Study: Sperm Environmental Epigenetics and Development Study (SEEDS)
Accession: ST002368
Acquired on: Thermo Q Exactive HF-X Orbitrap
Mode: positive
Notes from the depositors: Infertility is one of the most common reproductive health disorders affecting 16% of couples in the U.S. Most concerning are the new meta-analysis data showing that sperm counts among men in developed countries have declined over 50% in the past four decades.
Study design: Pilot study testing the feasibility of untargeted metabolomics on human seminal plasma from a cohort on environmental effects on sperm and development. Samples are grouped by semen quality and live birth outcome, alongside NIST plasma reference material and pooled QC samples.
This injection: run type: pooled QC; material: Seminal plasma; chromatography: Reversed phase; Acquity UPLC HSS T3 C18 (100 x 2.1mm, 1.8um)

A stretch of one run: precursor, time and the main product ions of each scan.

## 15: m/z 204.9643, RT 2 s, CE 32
x = [84.960,98.975,130.143,149.024,156.991,158.970,172.988,174.955,178.951,186.931,187.000,190.996,192.964];
RelativeIntensity = [143,106,84,375,96,92,135,355,134,224,182,865,1000];

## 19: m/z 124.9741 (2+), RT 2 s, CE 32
x = [55.055,69.034,69.551,72.878,78.949,78.997,79.054,81.070,83.049,83.060,88.932,88.953,89.940,92.900,93.012,97.007,97.028,97.040,97.064,107.085,108.043,111.024,115.970,124.975,128.986,133.979,172.891];
RelativeIntensity = [117,179,118,94,107,120,315,190,192,145,179,360,198,309,220,282,578,197,217,187,228,1000,127,718,227,349,102];

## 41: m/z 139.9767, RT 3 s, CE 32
x = [74.096,94.064,96.078,114.089,116.966,130.981];
RelativeIntensity = [1000,31,233,172,36,102];

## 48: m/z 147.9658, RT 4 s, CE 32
x = [53.939,69.934,70.942,84.960,88.953,90.947,102.092,103.939,111.024,119.962,121.029,121.950,125.000,129.947,130.029,133.940];
RelativeIntensity = [206,183,130,301,112,108,128,1000,198,105,207,444,115,191,318,118];

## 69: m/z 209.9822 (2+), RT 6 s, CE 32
x = [51.621,66.150,74.482,89.940,90.034,105.935,144.959,149.961,163.940,167.971,180.924,183.913,191.950,192.104,194.941,196.921,197.930,201.923,227.940,228.023,230.002,245.949,302.832];
RelativeIntensity = [113,98,107,119,109,327,108,952,264,278,150,1000,255,150,274,233,292,345,607,226,225,139,93];

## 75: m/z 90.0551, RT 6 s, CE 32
x = [70.065,71.929,72.081,72.937];
RelativeIntensity = [45,101,1000,612];

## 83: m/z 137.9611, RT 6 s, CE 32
x = [81.070,91.939,92.949,95.049,95.086,96.089,110.060,121.029];
RelativeIntensity = [332,525,380,398,524,277,755,1000];

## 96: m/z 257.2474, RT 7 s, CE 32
x = [57.070,84.960,134.904,162.899,164.899,182.910,183.912,200.919,201.921,203.884,210.902,216.890,218.923,221.889,224.907,228.914,238.894,246.921];
RelativeIntensity = [287,406,214,391,146,731,187,1000,220,229,251,205,165,135,139,726,173,183];

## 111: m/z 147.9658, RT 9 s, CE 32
x = [53.940,69.934,70.942,84.960,102.091,103.939,106.993,111.023,119.944,120.057,121.028,121.950,125.003,129.947,130.030,130.087];
RelativeIntensity = [298,109,137,300,91,1000,82,117,88,132,117,424,119,153,346,117];

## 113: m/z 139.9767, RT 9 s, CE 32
x = [74.096,96.078,114.089,129.986,130.982];
RelativeIntensity = [1000,217,164,36,120];

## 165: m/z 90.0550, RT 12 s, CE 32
x = [70.065,71.929,72.081,72.937];
RelativeIntensity = [47,109,1000,675];

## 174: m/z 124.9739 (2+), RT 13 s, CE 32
x = [53.039,69.034,69.070,70.295,79.054,82.065,88.932,88.953,89.940,92.900,97.008,97.029,97.041,97.064,97.077,97.101,106.943,107.048,107.085,107.950,108.044,111.024,115.969,124.975,133.980,149.057,217.810];
RelativeIntensity = [123,183,114,115,278,203,176,647,199,337,360,562,253,281,203,121,153,133,200,254,224,934,175,1000,506,143,116];

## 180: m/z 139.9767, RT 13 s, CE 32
x = [74.096,96.078,114.089,116.966,130.982];
RelativeIntensity = [1000,225,156,42,68];

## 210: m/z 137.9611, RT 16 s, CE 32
x = [91.940,92.948,95.086,110.060,120.046,121.030];
RelativeIntensity = [450,416,707,513,314,1000];

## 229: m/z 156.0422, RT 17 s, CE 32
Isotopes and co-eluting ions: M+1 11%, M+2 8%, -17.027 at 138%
x = [58.943,74.096,78.950,81.944,91.939,92.949,109.959,110.957,112.051,114.970,116.966,119.944,120.943,124.041,127.058,128.068,128.987,130.063,130.983,132.952,137.953,138.953,143.002,156.042];
RelativeIntensity = [29,54,34,28,66,61,45,46,75,57,42,29,51,27,33,114,196,91,37,51,34,37,81,1000];

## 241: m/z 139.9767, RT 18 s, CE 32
x = [74.096,96.078,114.089,130.982];
RelativeIntensity = [1000,242,171,86];

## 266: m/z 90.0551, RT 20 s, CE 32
x = [70.065,71.929,72.081,72.937];
RelativeIntensity = [46,111,1000,583];

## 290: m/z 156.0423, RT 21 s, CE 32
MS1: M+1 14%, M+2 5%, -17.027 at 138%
x = [53.007,57.936,74.096,78.949,91.940,92.948,110.957,112.051,114.970,117.966,128.069,128.986,130.063,130.982,138.055,138.953,139.008,143.002,156.042];
RelativeIntensity = [27,29,72,44,87,77,39,72,78,42,117,166,110,36,36,51,28,42,1000];

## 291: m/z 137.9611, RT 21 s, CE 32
x = [72.938,90.947,91.940,92.948,95.086,110.060,115.926,120.045,121.029];
RelativeIntensity = [373,321,323,472,426,814,304,527,1000];

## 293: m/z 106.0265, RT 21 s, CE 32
x = [55.935,60.987,72.937,73.945,75.945,78.997,79.054,87.944,87.956,88.932,88.953,97.008];
RelativeIntensity = [1000,33,51,126,31,67,46,49,32,63,162,108];

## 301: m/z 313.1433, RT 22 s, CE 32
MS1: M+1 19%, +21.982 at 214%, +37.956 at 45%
x = [91.054,146.951,149.024,281.053,283.038,299.063];
RelativeIntensity = [810,113,376,196,115,1000];

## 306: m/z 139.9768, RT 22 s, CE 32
x = [74.096,94.065,96.078,114.089,129.987,130.982];
RelativeIntensity = [1000,33,231,150,33,75];

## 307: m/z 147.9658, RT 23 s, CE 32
x = [53.940,69.934,70.942,84.960,91.949,102.094,103.939,106.993,111.024,121.028,121.950,129.949,130.029];
RelativeIntensity = [239,131,151,332,130,105,1000,92,137,162,433,225,209];

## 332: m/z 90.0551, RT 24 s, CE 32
x = [70.065,71.930,72.081,72.937];
RelativeIntensity = [47,100,1000,605];

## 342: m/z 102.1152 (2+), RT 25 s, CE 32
x = [57.058,58.065,70.065,71.073,71.575,72.081,84.081,85.089,85.590,112.112,129.138];
RelativeIntensity = [246,367,44,1000,63,481,174,439,47,355,57];

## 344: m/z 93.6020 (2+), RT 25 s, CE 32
x = [57.058,58.065,70.065,71.073,71.575,72.081,84.081,85.089,112.112];
RelativeIntensity = [414,163,83,1000,62,308,181,137,427];

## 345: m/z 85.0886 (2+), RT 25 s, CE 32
x = [55.055,56.050,57.058,58.065,70.065,71.073,71.574,72.081,85.089,112.112];
RelativeIntensity = [154,146,612,87,489,1000,64,53,98,490];

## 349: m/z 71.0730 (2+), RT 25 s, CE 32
x = [53.003,55.055,56.050,57.058,57.559,58.065,67.054,68.050,71.074,82.065,83.085,84.081,85.084,112.112];
RelativeIntensity = [31,1000,608,838,41,230,151,107,229,170,53,873,35,308];

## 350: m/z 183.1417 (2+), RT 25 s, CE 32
x = [58.065,61.029,69.034,70.065,72.081,84.081,85.028,86.060,86.096,94.065,97.028,98.097,103.123,110.060,112.112,115.123,120.608,126.607,127.039,129.139,132.607,147.612,155.156,156.618,158.081,172.180,176.092,203.223];
RelativeIntensity = [392,160,246,102,188,527,176,127,106,99,257,702,312,103,1000,114,105,379,145,707,107,248,122,178,248,98,281,104];

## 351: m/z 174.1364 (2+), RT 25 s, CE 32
x = [58.065,61.029,69.034,70.065,72.081,81.034,84.081,85.028,85.088,86.060,86.097,97.028,98.096,103.123,110.060,112.112,115.124,120.608,126.607,127.040,129.139,132.607,135.097,147.613,155.156,156.618,158.081,176.092];
RelativeIntensity = [454,77,233,140,200,85,518,123,73,125,90,176,780,271,85,1000,85,79,123,129,488,85,84,80,121,129,224,345];
